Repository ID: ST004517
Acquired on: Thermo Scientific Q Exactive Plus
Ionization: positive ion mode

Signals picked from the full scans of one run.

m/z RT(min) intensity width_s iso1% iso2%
147.1125 0.76 7.8e7 4 - -
106.0496 0.76 5.8e7 2 3 -
133.0602 0.76 1.3e7 3 - -
185.0320 0.76 1.2e7 2 - -
134.0445 0.77 8.9e7 3 3 -
147.0762 0.77 8.1e7 4 5 -
214.0584 0.77 7.4e7 2 - -
255.1334 0.77 1.3e7 2 - -
244.1652 0.77 1.0e7 4 13 -
88.0392 0.77 1.0e7 3 - -
202.1909 0.77 8.7e6 4 9 -
198.0844 0.77 8.6e6 2 - -
217.1544 0.77 7.1e6 3 - -
116.0340 0.77 6.3e6 3 - -
224.1125 0.77 5.8e6 4 6 -
105.1101 0.77 5.6e6 3 - -
225.1230 0.77 5.6e6 4 - -
216.0567 0.77 5.4e6 2 - -
148.0600 0.78 6.5e8 3 6 1
90.0548 0.78 3.1e8 3 4 1
176.1026 0.78 3.0e8 3 6 -
130.0496 0.78 1.7e8 3 5 1
120.0652 0.78 1.7e8 3 4 -
159.0762 0.78 1.6e8 3 7 -
162.1122 0.78 8.8e7 3 7 -
102.0547 0.78 4.5e7 3 4 -
253.1290 0.78 2.4e7 3 - -
247.1397 0.78 1.7e7 3 - -
272.1711 0.78 1.4e7 3 12 -
113.0707 0.78 1.3e7 3 - -
219.0263 0.78 1.3e7 3 - -
115.0863 0.78 1.3e7 3 - -
229.1292 0.78 1.1e7 2 - -
203.1499 0.78 1.0e7 3 - -
166.0530 0.78 9.5e6 3 - -
132.0652 0.78 7.5e6 3 - -
205.1180 0.78 4.2e6 6 11 -
381.0785 0.78 4.2e6 3 - -
84.0444 0.79 5.4e7 4 8 -
88.0756 0.79 2.0e7 3 - -
276.1185 0.79 1.1e7 4 11 -
310.1126 0.79 1.0e7 4 16 -
434.2236 0.79 9.4e6 4 20 -
383.0940 0.79 8.2e6 3 - -
203.0521 0.79 6.9e6 3 - -
164.0915 0.79 6.8e6 3 - -
492.1912 0.79 6.4e6 3 - -
310.1490 0.79 6.3e6 4 - -
545.1464 0.79 5.3e6 3 - -
190.1182 0.79 5.2e6 4 - -
157.0606 0.79 4.5e6 2 - -
490.1753 0.79 4.3e6 3 - -
654.2434 0.79 4.2e6 3 - -
146.1172 0.81 5.9e8 3 7 -
175.0711 0.81 4.0e7 3 - -
175.5945 0.81 4.3e6 4 - -
132.1016 0.82 8.2e8 3 6 -
116.0703 0.82 5.3e8 3 - -
189.1230 0.82 6.0e7 4 7 -
114.0911 0.82 4.4e7 3 6 -
161.0918 0.82 1.7e7 3 - -
293.0627 0.82 1.5e7 3 - -
104.0704 0.82 1.1e7 4 - -
222.0969 0.82 1.0e7 4 - -
87.0440 0.82 7.5e6 3 - -
205.0816 0.82 6.7e6 4 - -
402.1598 0.82 6.6e6 3 - -
148.1329 0.82 6.1e6 2 - -
260.0527 0.82 5.5e6 3 - -
344.1544 0.82 5.1e6 3 - -
171.0761 0.82 4.7e6 3 - -
162.0759 0.82 4.4e6 6 - -
101.0595 0.83 6.6e7 2 - -
100.0755 0.83 4.1e7 2 - -
175.1075 0.83 3.3e7 3 - -
255.1070 0.83 2.3e7 4 9 9
204.0864 0.83 1.9e7 4 8 -
351.1755 0.83 1.5e7 3 15 -
138.0547 0.83 1.2e7 3 - -
256.0811 0.83 1.2e7 2 - -
131.1176 0.83 1.0e7 2 - -
339.1754 0.83 7.9e6 2 - -
272.1335 0.83 6.6e6 3 - -
244.0925 0.83 6.2e6 2 - -
186.0758 0.83 5.8e6 4 - -
333.1651 0.83 4.6e6 4 - -
176.0917 0.83 4.5e6 4 - -
118.0860 0.84 8.3e8 3 5 -
160.1330 0.84 2.3e8 2 8 -
130.0861 0.84 1.8e8 3 7 1
145.1334 0.84 1.6e8 2 7 -
230.1861 0.84 1.3e8 2 12 -
141.0656 0.84 1.2e8 3 6 2
136.0616 0.84 4.7e7 2 6 -
139.0500 0.84 4.3e7 2 7 -
154.0973 0.84 4.1e7 2 8 -
187.1075 0.84 3.9e7 2 - -
123.0551 0.84 3.7e7 2 6 -
263.1598 0.84 2.7e7 2 11 -
84.0808 0.84 2.7e7 4 5 -
